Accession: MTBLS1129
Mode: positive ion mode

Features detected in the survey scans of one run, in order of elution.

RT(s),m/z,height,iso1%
473,369.296,7.0e3,-
473,445.335,4.3e3,-
473,89.507,2.9e3,-
473,98.962,2.0e4,-
473,334.311,8.2e3,22
473,100.510,7.0e3,-
473,236.070,5.6e3,-
473,790.545,4.3e3,-
473,145.954,4.3e3,-
473,534.386,3.6e3,-
474,142.988,6.3e3,-
474,143.959,1.0e4,-
474,230.141,3.6e3,-
474,909.533,3.0e3,-
474,111.020,5.3e3,-
474,534.379,3.3e3,-
475,406.265,7.1e3,-
475,99.513,1.6e4,-
475,472.362,8.8e3,-
475,489.360,7.7e3,-
475,247.167,4.1e3,-
475,189.113,4.0e3,-
475,429.335,2.9e3,-
475,165.990,1.2e4,-
475,236.073,5.9e3,-
476,361.234,2.0e4,-
476,229.139,8.5e3,-
476,516.386,6.0e3,40
476,282.281,3.4e3,-
476,526.485,3.3e3,-
476,158.154,3.0e3,-
476,565.363,4.5e3,-
476,606.555,2.8e3,-
477,184.986,1.8e4,8
477,909.546,2.9e3,62
477,337.103,5.1e3,-
477,230.138,3.6e3,-
478,140.996,1.6e4,-
478,428.335,1.1e4,-
478,534.384,3.0e3,-
478,354.288,6.2e3,-
478,604.436,4.6e3,-
478,282.277,3.8e3,-
478,97.075,3.1e3,-
479,322.346,5.9e3,21
479,494.586,1.5e4,-
479,247.167,4.6e3,-
479,678.501,3.4e3,-
479,667.561,5.6e3,45
479,536.409,3.9e3,-
479,735.585,3.7e3,26
479,329.273,3.5e3,-
479,177.114,3.0e3,-
480,727.579,4.4e3,-
480,284.296,2.1e4,-
480,310.312,8.2e3,-
480,256.261,7.3e3,-
480,393.215,5.6e3,-
480,132.053,3.5e3,-
481,118.065,1.1e4,-
481,754.530,5.2e3,-
481,387.199,3.7e3,-
481,377.242,1.7e4,19
481,389.197,1.5e4,24
481,734.567,1.4e4,28
481,564.339,6.9e3,38
481,789.621,5.4e3,-
481,540.339,5.0e3,-
481,513.225,3.1e3,-
481,518.357,2.3e4,23
481,676.545,2.3e4,21
481,807.569,2.1e4,-
481,704.522,9.7e3,-
481,605.552,5.8e3,-
481,163.098,3.9e3,-
482,732.604,4.5e3,-
482,406.534,4.3e3,-
482,321.313,3.2e3,-
482,315.195,2.8e3,-
482,422.301,9.0e3,21
482,329.270,4.1e3,43
482,360.321,3.7e3,-
482,522.381,4.2e3,-
483,538.424,2.1e4,27
483,466.533,6.4e3,37
483,483.380,3.8e3,-
483,733.434,2.8e3,-
483,560.406,1.5e4,34
483,522.389,4.4e3,25
483,384.310,4.1e3,-
483,282.277,3.2e3,-
483,354.288,6.6e3,26
483,445.334,4.4e3,-
483,220.026,4.3e3,-
484,330.279,2.9e3,-
484,744.554,5.6e3,-
484,471.332,3.9e3,-
484,118.065,1.0e4,-
485,889.522,4.1e3,45
485,184.073,9.2e3,-
485,564.438,8.2e3,29
485,889.521,3.7e3,50
485,913.524,3.1e3,-
485,218.151,4.3e3,-
485,638.451,3.1e3,-
486,450.291,9.6e3,-
486,586.420,6.1e3,45
486,136.021,5.9e3,-
486,727.567,5.7e3,-
486,863.507,3.3e3,-
486,796.516,3.2e3,-
486,433.269,1.3e4,23
486,626.394,6.2e3,23
486,713.441,5.4e3,46
486,867.540,4.9e3,52
486,393.218,3.8e3,-
486,896.535,3.4e3,-
486,538.341,1.1e4,-
486,893.553,3.2e3,51
487,199.187,9.6e3,-
487,678.504,3.2e3,-
487,236.073,6.6e3,-
488,546.392,1.7e4,29
488,774.539,4.2e3,-
488,519.305,2.9e3,-
489,568.372,8.9e3,48
489,339.287,8.7e3,21
489,474.265,6.7e3,-
489,770.498,5.3e3,48
489,844.519,3.1e3,-
489,441.297,2.8e3,-
489,495.246,2.3e4,22
489,265.253,2.0e4,21
489,832.579,1.8e4,34
489,380.208,1.8e4,21
489,766.550,1.2e4,33
489,339.183,1.2e4,16
489,834.596,1.1e4,-
489,812.552,8.5e3,36
489,835.662,8.5e3,47
489,700.492,8.2e3,-
489,790.542,6.6e3,-
489,846.519,6.4e3,30
489,872.535,6.4e3,39
489,782.851,5.8e3,-
489,876.571,5.8e3,45
489,794.507,5.7e3,52
489,896.535,5.6e3,48
489,740.530,5.2e3,49
489,378.209,4.7e3,28
489,349.183,4.6e3,-
489,824.551,4.6e3,-
489,638.448,3.9e3,-
489,283.261,3.9e3,-
489,776.503,3.2e3,-
489,745.479,3.2e3,51
489,765.498,3.0e3,-
489,792.577,2.9e3,-
489,413.266,2.1e4,22
489,625.390,1.9e4,-
489,702.559,1.2e4,-
489,850.551,1.0e4,38
489,301.075,9.1e3,17
489,820.515,7.5e3,40
489,798.541,5.3e3,-
489,713.448,5.2e3,-
489,327.223,4.8e3,-
489,791.534,4.1e3,-
489,158.153,3.9e3,-
489,728.582,3.8e3,-
489,463.206,3.3e3,-
489,598.486,2.9e3,-
490,681.575,1.1e4,39
490,567.368,3.0e3,-
490,494.316,1.0e4,-
490,682.575,4.5e3,27
490,605.553,3.3e3,-
490,384.207,2.9e3,-
491,284.292,8.9e3,21
491,651.565,6.5e3,42
491,559.411,3.4e3,-
491,185.115,8.4e3,-
491,554.460,3.7e3,-
491,744.555,5.3e3,-
491,748.524,4.5e3,-
491,515.388,3.8e3,-
491,218.148,3.7e3,-
491,282.277,2.9e3,-
492,365.301,3.8e3,-
492,230.138,3.6e3,-
492,510.434,3.3e3,-
492,383.203,1.5e4,-
492,512.502,5.9e3,29
492,471.361,5.4e3,-
492,762.586,4.9e3,-
492,719.625,4.6e3,50
492,590.454,4.2e3,-
492,445.332,3.8e3,-
493,735.569,3.4e3,-
493,399.249,3.9e3,-
493,813.681,3.1e3,-
493,731.537,5.8e3,-
493,604.433,2.8e3,-
494,354.283,7.7e3,-
494,812.607,3.3e3,-
494,194.153,1.8e4,-
494,496.374,5.1e3,32
494,199.037,3.3e3,-
495,384.308,3.8e3,-
495,230.141,3.7e3,-
495,218.151,3.6e3,-
495,494.565,1.4e4,34
495,421.233,3.6e3,-
495,460.270,3.5e3,48
496,548.374,9.5e3,39
496,560.411,4.0e3,-
496,359.240,8.2e3,-
496,603.539,3.7e3,-
496,177.113,3.2e3,-
497,516.385,5.2e3,-
497,788.605,7.1e3,-
497,437.195,4.3e3,-
497,568.564,4.0e3,42
498,319.298,8.1e3,24
498,359.239,8.1e3,-
498,189.113,4.8e3,-
498,280.095,4.5e3,-
498,603.532,3.6e3,-
498,220.023,5.3e3,-
498,713.448,3.1e3,-
498,245.099,2.9e3,-
498,428.336,8.7e3,-
498,568.430,7.4e3,41
498,610.578,5.3e3,44
498,230.138,3.9e3,-
499,165.113,4.8e3,-
499,753.523,4.4e3,-
499,236.070,7.1e3,-
499,247.167,5.4e3,-
500,166.105,7.9e3,-
500,889.526,3.4e3,-
500,384.306,4.1e3,-
500,471.325,3.8e3,-
501,831.566,9.3e3,-
501,445.332,3.6e3,-
501,230.141,3.7e3,-
501,139.096,2.9e3,-
502,247.163,5.4e3,-
502,341.303,6.8e3,25
502,312.091,5.9e3,-
502,137.106,3.6e3,-
502,437.188,3.6e3,-
503,341.307,6.9e3,-
503,164.118,3.4e3,-
503,425.214,1.3e4,-
503,633.150,7.6e3,57
503,371.101,3.7e3,-
503,355.067,3.5e3,33
504,229.139,1.0e4,-
504,247.163,5.2e3,-
504,230.138,3.8e3,-
505,357.137,8.2e3,-
506,149.082,5.4e3,-
506,788.619,4.7e3,-
506,820.519,3.7e3,-
506,218.151,3.2e3,-
507,292.113,3.0e3,-
507,561.409,3.6e3,-
507,522.596,1.5e4,41
507,607.387,3.7e3,-
508,776.586,6.4e3,36
508,685.434,1.4e4,40
508,732.559,1.3e4,35
508,737.515,6.1e3,42
509,693.489,1.1e4,33
509,688.532,1.9e4,40
509,292.113,2.9e3,-
510,644.507,2.3e4,34
510,516.383,3.5e3,-
510,312.327,1.1e4,-
510,366.374,8.2e3,-
510,280.095,5.8e3,-
510,132.053,3.7e3,-
510,382.317,3.3e3,-
511,649.463,1.9e4,36
511,515.357,3.0e3,-
511,437.192,2.9e3,-
511,556.455,2.1e4,32
511,427.303,6.5e3,-
511,628.513,5.1e3,-
511,889.523,4.3e3,46
511,638.605,3.7e3,49
511,872.533,3.3e3,-
512,540.461,9.8e3,29
512,584.485,9.0e3,34
512,512.429,7.9e3,28
512,471.332,4.0e3,-
512,218.151,3.1e3,-
512,473.360,1.5e4,25
512,229.139,1.1e4,-
513,235.043,2.9e3,-
513,230.144,3.6e3,-
513,158.964,3.5e3,-
514,261.130,1.0e4,-
515,406.269,5.1e3,-
515,137.107,4.5e3,-
515,149.023,1.4e4,-
515,247.167,5.5e3,-
515,121.028,4.2e3,-
516,429.239,1.0e4,25
516,167.033,3.2e3,-
516,436.341,2.9e3,-
517,164.118,3.5e3,-
518,229.139,9.1e3,-
519,261.133,1.0e4,-
519,401.339,7.1e3,28
519,236.070,5.8e3,17
520,234.040,2.2e4,-
520,220.026,6.2e3,-
520,788.555,3.9e3,50
520,459.302,9.1e3,-
520,359.241,6.4e3,-
520,481.284,5.4e3,33
520,248.055,4.5e3,18
520,403.238,4.4e3,23
520,550.626,7.8e3,39
520,504.359,5.0e3,34
521,185.114,7.4e3,-
521,261.130,1.0e4,-
522,807.568,4.7e3,-
522,766.567,4.6e3,-
522,235.043,3.4e3,-
523,149.082,5.2e3,-
523,230.141,3.4e3,-
525,282.277,2.9e3,23
527,664.462,3.4e3,-
527,230.144,2.9e3,-
528,236.070,4.6e3,-
528,533.386,3.0e3,27
529,754.532,4.7e3,-
529,785.585,4.7e3,-
530,312.324,1.5e4,22
531,248.059,3.9e3,-
531,732.551,8.1e3,45
531,229.142,7.8e3,-
532,441.298,7.8e3,31
532,419.313,3.9e3,30
534,235.043,3.0e3,-
534,520.507,1.9e4,-
534,759.562,7.6e3,-
535,560.499,1.3e4,37
535,521.510,6.5e3,-
536,220.026,5.4e3,-
538,229.142,6.7e3,-
538,220.023,5.6e3,-
538,236.073,3.7e3,-
540,209.203,2.2e4,-
540,284.296,2.2e4,17
540,332.332,1.7e4,-
540,393.212,8.3e3,-
540,316.933,7.9e3,-
540,167.993,6.2e3,-
541,220.026,5.6e3,14
541,754.532,4.7e3,36
541,236.070,4.2e3,13
541,733.554,3.3e3,-
542,235.043,2.9e3,-
542,357.137,3.7e3,-
542,354.282,3.0e3,-
542,188.957,3.4e3,-
543,760.577,5.5e3,-
547,236.073,3.8e3,-
547,808.579,3.0e3,-
549,780.548,1.4e4,-
549,270.279,3.0e3,-
551,236.070,4.1e3,-
551,165.115,3.1e3,-
551,190.957,3.3e3,-
552,357.140,3.3e3,-
552,781.552,6.0e3,-
552,759.570,1.1e4,-
552,359.237,3.9e3,-
554,147.931,1.9e4,3
554,236.073,3.8e3,-
558,220.023,5.2e3,-
559,102.091,3.4e3,-
560,359.241,4.1e3,-
561,229.142,7.4e3,-
561,236.070,3.8e3,-
562,248.059,3.6e3,-
564,220.026,4.9e3,-
564,248.055,3.5e3,-
567,429.371,1.2e4,29
570,209.201,2.1e4,-
570,280.099,8.0e3,-
570,310.310,7.4e3,-
570,167.995,6.9e3,-
570,140.999,6.6e3,-
570,339.350,3.9e3,-
571,359.238,5.6e3,-
